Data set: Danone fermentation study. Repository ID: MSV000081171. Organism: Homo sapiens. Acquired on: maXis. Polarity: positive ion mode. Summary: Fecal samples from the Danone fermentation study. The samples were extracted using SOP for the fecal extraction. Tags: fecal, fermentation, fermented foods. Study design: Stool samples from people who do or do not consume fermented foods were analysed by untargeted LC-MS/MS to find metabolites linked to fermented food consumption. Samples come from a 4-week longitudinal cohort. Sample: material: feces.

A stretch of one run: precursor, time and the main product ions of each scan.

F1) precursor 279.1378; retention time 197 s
105.0344 14
116.0565 11
133.1074 11
164.0149 12
197.0093 10
211.0760 35
211.1184 10
212.0811 12
225.0886 10
232.1712 11
237.0928 13
241.0829 10
258.1174 10
279.1369 100

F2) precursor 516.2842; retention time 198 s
89.0588 10
127.0407 6
173.0797 6
197.0145 5
211.1678 13
265.2264 4
272.1111 4
277.1020 7
305.1333 8
505.2924 8
505.7977 7
513.2715 11
513.8002 7
516.2821 100

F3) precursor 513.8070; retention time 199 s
89.0589 100
133.0902 51
135.1173 48
144.0773 57
166.0916 87
177.1137 45
181.1024 44
188.1088 53
210.1165 61
211.1651 90
221.1413 67
254.1314 47
276.1557 82
295.6871 51

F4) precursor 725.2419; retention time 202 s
147.0818 6
166.0888 6
181.0500 13
220.2120 6
383.1763 6
405.2374 9
427.1396 7
551.9273 8
676.1444 7
708.4823 7
721.4039 11
721.8949 27
722.3946 6
725.2393 100

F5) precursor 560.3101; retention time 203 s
89.0605 4
133.0848 9
149.0595 3
210.1147 3
229.1540 2
254.1442 4
337.1029 8
338.1077 3
549.3200 9
549.8204 6
557.2993 7
557.8304 9
558.3317 7
560.3107 100

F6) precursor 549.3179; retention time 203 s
89.0583 15
133.0887 4
137.0621 3
166.0919 3
177.1087 8
188.1032 10
232.1336 5
233.0796 20
243.1537 3
254.1385 6
337.1036 100
338.1046 21
339.1083 3
549.3134 7

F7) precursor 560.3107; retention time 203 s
89.0601 17
133.0821 11
177.1105 8
210.1164 9
223.0720 8
337.1123 12
349.1892 8
506.3642 8
549.3121 8
549.8200 9
557.2927 15
557.8394 8
558.3360 15
560.3118 100

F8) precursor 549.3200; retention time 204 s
206.0833 3
233.0785 18
337.1047 100
338.1093 13

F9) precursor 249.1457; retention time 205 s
109.0965 6
167.0698 7
167.1304 7
183.0481 5
189.0990 8
193.0777 5
195.0075 7
209.0677 8
213.0373 5
220.1083 5
221.1060 6
223.0727 7
237.0860 8
249.1461 100

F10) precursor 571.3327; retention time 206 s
89.0604 32
133.0868 41
166.0923 18
177.1126 16
184.0739 50
312.0497 16
337.1039 15
365.1342 100
366.1413 16
381.1332 15
407.0565 16
568.8170 17
569.2838 25
571.3368 17

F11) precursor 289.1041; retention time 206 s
99.0458 12
121.1015 15
137.0995 13
149.0605 10
173.1308 11
175.1173 10
179.0040 10
185.9655 10
204.0643 12
231.0569 21
254.1201 13
277.1453 12
279.1035 13
289.1011 100

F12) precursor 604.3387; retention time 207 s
89.0573 27
137.0614 14
289.1013 33
321.1703 12
337.1060 15
359.1480 24
365.1399 19
389.1720 13
432.7036 21
579.8263 13
601.3258 23
601.8426 14
602.3671 13
604.3375 100

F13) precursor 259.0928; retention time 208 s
95.0888 7
121.1002 3
146.0411 3
151.0032 3
155.1054 4
163.0343 3
199.1313 4
204.1472 5
207.1347 3
212.2008 4
233.0725 3
241.1340 3
250.0642 3
259.0931 100

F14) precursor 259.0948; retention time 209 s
107.0458 7
121.0280 10
125.0823 6
133.0983 8
149.9945 6
154.9409 6
198.9326 10
211.0664 9
215.0207 8
240.1661 10
241.1449 7
247.0765 8
251.0450 10
259.0930 100

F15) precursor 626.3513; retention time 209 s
102.0690 9
133.0837 19
137.0606 14
149.0590 23
177.1164 9
184.0748 13
293.0975 9
337.0953 10
343.1635 14
344.1658 15
481.8037 12
623.8750 22
624.3786 16
626.3479 100

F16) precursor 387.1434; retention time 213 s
153.0531 32
167.0705 37
203.0723 29
277.0836 46
309.1140 38
319.0935 34
337.1058 100
339.1238 52
340.1235 34
351.1260 65
357.1371 27
359.1497 38
369.1345 80
387.1451 64

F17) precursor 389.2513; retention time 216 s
130.0845 4
181.0490 10
189.1099 6
217.0819 11
218.0754 5
235.0976 10
241.0104 6
257.0667 5
289.0478 5
300.0972 7
333.1777 5
339.1278 6
387.2269 16
389.2508 100

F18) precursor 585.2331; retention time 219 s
137.0599 19
153.0537 23
267.0694 17
325.0985 21
327.1203 16
337.0969 17
357.1330 15
359.1458 100
360.1466 16
365.1362 19
389.1566 22
582.1743 14
582.2976 13
583.3867 14

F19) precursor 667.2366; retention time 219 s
109.0661 12
163.0751 17
177.0539 12
180.0995 12
197.0132 19
337.1051 25
349.1950 15
351.2166 51
359.2261 11
441.1463 15
637.5347 11
646.1874 12
664.9056 12
667.2392 100

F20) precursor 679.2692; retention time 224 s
243.0991 4
337.1042 56
338.1074 9
365.0894 6
365.1348 100
366.1350 15
367.1486 4

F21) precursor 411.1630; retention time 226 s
99.0792 10
149.0586 25
238.0587 10
253.1136 9
265.1509 11
283.1580 9
291.1166 10
292.0783 12
298.1473 9
351.1431 31
375.2692 10
409.2301 16
409.2769 14
411.1640 100

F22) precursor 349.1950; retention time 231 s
81.0718 12
96.0922 10
107.0745 10
109.1044 12
147.0789 14
192.1173 12
233.1655 12
255.0601 10
261.1525 10
314.2261 9
331.1999 10
343.1435 12
347.1882 18
349.1960 100

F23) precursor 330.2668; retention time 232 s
109.0985 7
127.1140 4
149.0589 100
150.0623 8
153.0927 7
158.1554 13
159.1627 7
170.1168 19
188.1276 50
275.1943 7
294.2418 5
295.2252 5
312.2500 17
330.2636 53

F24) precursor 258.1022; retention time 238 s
105.0350 20
117.0892 7
160.9922 7
163.0762 21
164.0786 22
179.0011 27
191.0612 10
197.0102 42
197.0866 17
198.0130 7
206.0855 13
215.0223 82
216.0289 8
258.1010 100

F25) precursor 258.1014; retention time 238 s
105.0323 29
117.0016 6
160.9909 14
163.0768 20
164.0791 17
179.0005 28
191.0622 10
197.0104 52
197.0829 22
206.0873 12
207.0555 5
209.0714 7
215.0220 76
258.1021 100

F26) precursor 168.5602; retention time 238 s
105.0330 100
106.0384 5
145.0185 4
151.0883 3
157.0520 20
166.0567 27
167.0600 3

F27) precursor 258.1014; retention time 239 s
105.0333 15
117.0886 7
160.9894 7
163.0748 21
164.0773 9
179.0020 25
191.0586 5
197.0112 32
197.0834 20
206.0904 20
215.0216 38
216.0278 3
233.0338 5
258.1010 100

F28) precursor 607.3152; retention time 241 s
89.0597 12
247.0825 14
261.1068 42
262.1144 27
263.1122 17
269.1039 12
287.1174 28
351.1823 19
365.1377 57
366.1388 76
367.1366 17
369.1960 65
387.2030 100
607.3165 100

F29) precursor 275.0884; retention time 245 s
95.0846 11
105.0336 8
123.1155 10
156.1026 9
157.9283 6
181.0400 5
193.1171 5
211.9843 6
215.1008 6
233.0830 6
252.0760 7
259.1476 6
266.0732 6
275.0885 100

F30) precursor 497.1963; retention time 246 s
197.0153 9
261.1092 100
262.1143 17
300.9923 5
317.1402 5
337.1084 5
348.1549 4
359.2220 4
407.1727 5
437.1810 11
448.2682 4
462.2173 4
495.2392 7
497.1974 54

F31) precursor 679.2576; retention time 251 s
337.1035 54
338.1045 15
365.1360 100
366.1419 19
435.0358 3

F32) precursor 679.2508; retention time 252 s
337.1034 61
338.1034 11
365.0525 4
365.1361 100
366.1375 23
367.1405 5
392.2408 3
467.2766 3
471.1891 5

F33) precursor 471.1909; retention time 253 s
120.1567 8
158.1541 10
190.1172 10
227.0569 8
233.0757 9
245.0701 18
261.1108 36
262.1125 10
263.0826 16
264.0876 8
301.0982 14
413.1950 8
455.2270 16
471.1871 100

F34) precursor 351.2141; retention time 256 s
96.0878 3
105.0811 3
125.1028 4
198.8934 3
217.9967 3
233.0726 3
250.0500 3
253.7270 4
257.1175 4
258.9961 4
264.1339 4
347.1796 4
349.1984 9
351.2126 100

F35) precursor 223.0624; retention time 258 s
105.0278 100
113.0367 87
118.9117 77
137.0603 93
141.9598 87
146.1047 73
146.9951 83
163.0260 87
172.0721 90
174.0619 93
206.1312 90
207.1702 70
209.0266 93
219.0881 93

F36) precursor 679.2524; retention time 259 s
285.1010 5
337.1047 64
338.1046 12
363.1650 4
363.2130 3
365.1344 100
366.1406 21
367.1133 12

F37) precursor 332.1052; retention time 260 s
105.0350 4
140.0145 11
149.0597 100
150.0644 6
177.0267 8
330.2619 3
332.1064 51

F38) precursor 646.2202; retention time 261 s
99.0451 5
140.0112 5
149.0605 6
177.0280 10
181.0464 8
276.0470 8
281.1909 5
315.1237 7
332.1060 62
333.1118 11
333.1771 7
337.1043 100
435.1619 5
511.6652 5

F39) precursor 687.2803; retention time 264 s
79.0588 13
137.0604 31
177.0535 100
200.0885 13
217.0868 15
337.1156 16
365.1327 14
378.1792 13
441.0559 12
452.1809 13
493.2078 28
545.2156 32
546.1993 13
685.3282 15

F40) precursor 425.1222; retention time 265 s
81.0259 8
105.0329 8
149.0592 7
161.0902 9
164.0493 9
180.1027 8
191.1067 9
215.0488 7
249.0907 13
311.2177 8
320.1157 7
384.1776 9
397.1193 8
425.1222 100

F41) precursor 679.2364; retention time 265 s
181.0388 3
337.1068 49
338.1021 6
352.2165 4
365.1366 100
366.1374 35
367.1371 6
475.1597 4
676.3718 4

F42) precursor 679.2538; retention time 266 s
195.1031 3
337.1017 61
338.1079 7
339.1115 4
365.1370 100
366.1400 19
367.1403 8

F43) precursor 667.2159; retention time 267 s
337.1036 51
338.1067 7
353.0440 3
353.0994 100
354.1041 17

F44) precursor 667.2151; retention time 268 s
337.1037 56
338.1052 14
353.0993 100
354.1029 25
355.1070 4

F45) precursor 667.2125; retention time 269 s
337.1058 49
338.1074 16
353.0993 100
354.1046 15
355.0949 3

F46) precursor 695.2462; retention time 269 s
96.0522 8
142.1229 7
225.1522 7
335.2009 9
337.1046 26
353.0976 100
354.1023 28
365.1343 91
366.1326 18
379.2518 10
381.1015 9
382.1508 9
573.5571 8
659.0990 7

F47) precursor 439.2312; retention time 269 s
105.0349 9
119.0400 8
233.0843 10
243.1172 9
297.1511 8
337.1011 18
365.0391 9
381.1746 14
385.9527 11
397.1508 11
405.1042 9
437.2443 30
437.2997 21
439.2296 100

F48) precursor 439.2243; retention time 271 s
83.0817 7
135.0802 8
183.0349 9
194.1195 7
211.0982 8
213.1216 16
249.1915 7
335.1594 8
350.8512 7
352.6506 7
353.1244 8
378.1472 8
437.2521 15
439.2289 100

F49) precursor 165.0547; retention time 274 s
84.9608 6
95.0416 7
111.0543 11
121.0024 7
121.0283 31
124.0871 28
129.0670 14
134.9277 7
138.1284 16
150.0771 11
154.9931 10
155.0542 6
162.0064 5
165.0557 100

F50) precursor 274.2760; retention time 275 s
77.0400 3
82.0245 2
88.0772 3
89.0764 2
99.0752 3
105.0336 6
106.0851 4
161.0109 3
163.0666 2
212.1268 2
233.0247 3
256.2030 3
256.2616 2
274.2733 100

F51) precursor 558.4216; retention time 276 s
142.9366 52
149.0558 44
175.1306 100
245.1469 60
279.1745 41
281.9721 38
283.0797 40
337.1056 77
338.1052 72
404.6604 38
425.3126 40
506.3450 40
541.3734 50
542.3920 50

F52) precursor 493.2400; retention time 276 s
180.1170 6
191.1098 9
211.1942 7
257.1056 6
284.1702 8
309.1701 7
321.1361 6
323.1176 6
329.1376 6
337.0996 6
339.2313 5
423.2209 6
491.2667 10
493.2422 100

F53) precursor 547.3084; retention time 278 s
143.0718 7
157.0874 6
233.0802 6
234.0807 7
337.1047 100
338.1075 26
339.1019 6
359.2002 6
369.2145 7
373.2269 9
387.2024 8
529.2966 9
544.3137 7
545.2748 12

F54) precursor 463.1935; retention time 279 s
93.0718 3
107.0859 4
149.0657 3
233.0830 5
239.1086 3
267.1724 3
347.1068 12
353.7445 4
362.6928 3
374.6986 3
443.2573 4
461.2038 4
461.2457 4
463.1948 100

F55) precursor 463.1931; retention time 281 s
136.9326 5
185.0513 4
227.1292 9
232.1382 4
238.9037 5
238.9932 4
243.0851 6
258.1024 6
277.1335 3
349.1452 4
425.2444 5
461.2494 4
461.2869 11
463.1920 100

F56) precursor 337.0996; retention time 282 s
158.1191 1
180.9919 1
225.1480 1
234.1942 1
276.1610 1
281.7336 1
335.2177 11
337.1046 100

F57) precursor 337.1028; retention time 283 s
149.0539 1
165.1277 1
194.1077 1
237.1371 1
297.0941 1
299.2555 1
335.2195 12
337.1040 100

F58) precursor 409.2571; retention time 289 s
125.0531 7
139.0070 8
154.9494 8
165.0897 7
174.0731 7
175.1146 7
197.0071 9
205.1287 7
231.1042 9
351.6862 10
388.0461 7
388.2282 7
407.2521 12
409.2553 100

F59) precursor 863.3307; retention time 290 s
135.1144 8
137.0597 7
149.0619 8
176.9870 8
177.0545 100
178.0573 25
231.1089 8
259.1645 7
359.2423 9
365.0807 9
545.1381 9
586.3702 10
602.7053 8
711.7512 7

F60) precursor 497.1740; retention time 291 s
91.0544 11
105.0347 10
111.0465 11
111.0796 11
116.9234 10
123.0423 11
233.0746 14
261.1108 14
262.1221 17
267.0505 11
327.2376 13
381.1035 11
419.9967 12
497.1749 100

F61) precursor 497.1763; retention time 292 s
163.1204 10
243.1695 9
251.1250 11
261.1039 25
263.0849 12
277.0585 11
397.1227 10
407.7659 10
463.3602 10
481.3813 9
489.5817 10
495.2628 24
495.3257 17
497.1809 100

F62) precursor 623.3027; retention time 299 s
138.0555 13
177.0561 11
196.1432 10
215.0168 10
307.1813 25
337.1003 18
410.1275 10
437.2487 16
455.9995 15
558.0446 10
595.8373 11
621.3397 15
621.4197 91
623.3092 100

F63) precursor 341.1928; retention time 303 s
105.0314 20
109.1078 5
119.0864 8
163.0759 100
163.1140 6
173.0475 6
211.1253 5
215.0272 7
227.0596 7
229.0700 5
256.1044 5
266.1193 5
339.1093 29
339.1764 5

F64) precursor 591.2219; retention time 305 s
137.0596 100
138.0636 9
163.0702 11
175.0766 14
189.0914 19
203.1101 34
205.0258 12
205.0495 14
247.0576 58
325.1436 10
327.1585 23
337.1023 19
381.1306 12
591.2181 10

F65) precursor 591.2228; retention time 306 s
137.0582 100
151.0777 15
203.0675 14
203.1064 19
205.0505 13
247.0607 66
325.1505 15
338.1016 16
381.1337 23
382.1481 15
484.0281 12
540.1708 11
589.3462 16
591.2306 13

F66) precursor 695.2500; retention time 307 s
75.0431 3
207.1027 4
335.2177 10
336.2214 4
337.1029 23
338.1227 4
339.1272 4
381.1310 100
382.1330 19
389.1779 3
674.0109 4
692.4208 5
693.3491 6
693.4465 5

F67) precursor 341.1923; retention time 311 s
105.0334 26
127.1168 4
149.0601 5
163.0757 91
165.0453 4
261.1570 4
275.0319 4
285.1335 5
289.1552 4
297.2714 4
339.1086 25
339.1788 6
339.2358 6
341.1954 100

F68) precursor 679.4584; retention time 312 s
304.1589 4
335.2246 5
337.1045 42
338.1081 15
353.2714 5
363.1190 5
363.2074 3
364.1192 3
365.1357 100
366.1458 11
367.1400 10
677.3423 4
677.4408 4
679.4645 84

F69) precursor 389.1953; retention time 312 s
107.0850 3
115.0744 4
149.0567 3
163.1178 3
186.0540 3
191.0756 4
229.0857 4
233.0775 7
260.0672 5
362.1284 3
369.1919 3
370.1897 4
387.1982 3
389.1940 100

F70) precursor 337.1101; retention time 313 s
335.2184 100

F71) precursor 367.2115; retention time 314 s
141.0981 3
318.1550 4
365.0236 3
365.1351 100
365.1859 4

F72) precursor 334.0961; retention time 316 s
105.0330 12
149.0594 100
150.0626 14
197.0111 3
334.0962 24

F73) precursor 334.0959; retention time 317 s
105.0331 13
149.0593 100
150.0627 14
197.0131 3
215.0221 4
334.0964 24

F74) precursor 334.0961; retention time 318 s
105.0333 13
149.0593 100
150.0626 14
197.0129 4
215.0226 5
334.0961 37

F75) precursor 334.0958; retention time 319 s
105.0332 11
149.0592 100
150.0622 14
197.0122 3
215.0218 5
334.0960 44

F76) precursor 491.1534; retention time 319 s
105.0334 10
149.0595 19
179.0012 4
197.0120 6
215.0217 5
334.0962 100
335.0986 10
336.0949 3
371.0797 4
475.1062 9

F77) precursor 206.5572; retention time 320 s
95.0471 20
105.0328 100
106.0351 20
150.9828 8
160.9943 13
165.1089 12
166.0949 12
168.9875 8
179.0059 15
195.0486 33
195.9111 7
197.0159 43
198.0202 8
204.0535 27

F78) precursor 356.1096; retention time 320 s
105.0337 22
149.0590 100
149.1325 3
163.0708 3
208.0563 4
215.0218 10
217.0664 4
311.0824 7
354.0715 3
356.1087 36

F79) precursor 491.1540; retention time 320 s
105.0332 8
149.0589 17
179.0018 4
197.0119 5
215.0213 5
334.0966 100
335.1001 9
371.0784 4
475.1055 8

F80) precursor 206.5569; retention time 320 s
105.0334 100
106.0363 5
148.0839 5
165.1144 9
166.0957 4
179.0012 10
195.0490 33
197.0127 15
198.0181 3
204.0530 5

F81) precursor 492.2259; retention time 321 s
105.0332 10
149.0597 19
179.0025 4
197.0117 6
215.0220 7
334.0962 100
335.1004 11
336.0946 3
371.0782 4
389.0900 3
475.1086 8

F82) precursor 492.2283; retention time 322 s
105.0328 8
149.0594 16
160.9906 4
179.0021 5
197.0118 5
215.0238 6
334.0966 100
335.1015 11
389.0895 4
475.1045 8

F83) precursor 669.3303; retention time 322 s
334.0984 9
337.1095 17
337.2076 23
338.1052 24
351.1091 9
353.0786 60
354.0777 14
355.2118 45
359.1695 10
373.2264 100
374.2336 12
391.2370 27
667.3164 9
669.3282 67

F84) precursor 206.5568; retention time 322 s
77.0367 10
105.0327 100
106.0337 10
131.0255 8
150.9925 11
160.9913 20
165.1132 25
166.0921 10
168.9906 15
173.1266 12
179.0003 14
197.0152 25
197.9917 8
204.0553 10

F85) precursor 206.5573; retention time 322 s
84.9618 4
105.0330 100
106.0370 14
125.0718 7
138.1370 4
149.0939 4
164.9636 7
165.1127 19
180.9967 6
186.2073 4
195.0489 17
196.1022 4
197.0090 20
204.0528 23

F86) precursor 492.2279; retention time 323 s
105.0343 10
149.0605 20
178.9993 4
197.0125 5
215.0223 5
334.0966 100
335.0987 13
336.1021 3
371.0809 4
389.0882 4
475.1038 8

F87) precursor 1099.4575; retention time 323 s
131.0849 4
173.1354 4
417.2467 9
477.2617 5
800.3469 4
859.3561 4
919.3969 6
920.4048 4
979.4033 8
980.4184 4
981.4327 4
1039.4425 17
1040.4396 9
1099.4573 100

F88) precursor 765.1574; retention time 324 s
149.0633 19
180.9494 13
224.9781 11
267.0534 8
347.0218 17
371.0788 9
373.2264 10
451.0479 100
452.0573 9
469.0003 12
469.0578 36
669.3341 14
670.3303 7
763.4779 8

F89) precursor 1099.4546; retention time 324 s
143.0835 4
169.0457 3
475.1720 4
477.2712 5
537.2789 3
799.3592 4
860.3721 6
919.4137 4
920.4030 4
979.4313 7
980.4180 6
1039.4426 11
1040.4335 6
1099.4591 100

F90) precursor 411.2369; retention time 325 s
95.0836 9
125.0955 5
133.0623 6
149.0597 100
175.1096 5
238.1635 5
245.0914 5
263.2061 7
296.0661 7
346.3099 6
362.2851 7
365.1599 6
389.1951 5
411.2348 63

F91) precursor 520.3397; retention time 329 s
131.0880 6
149.0579 25
150.0551 6
163.0700 5
165.8898 4
184.0726 100
261.1107 4
293.0962 9
361.1756 4
373.2261 6
517.3036 5
518.2835 4
518.3142 6
520.3431 55
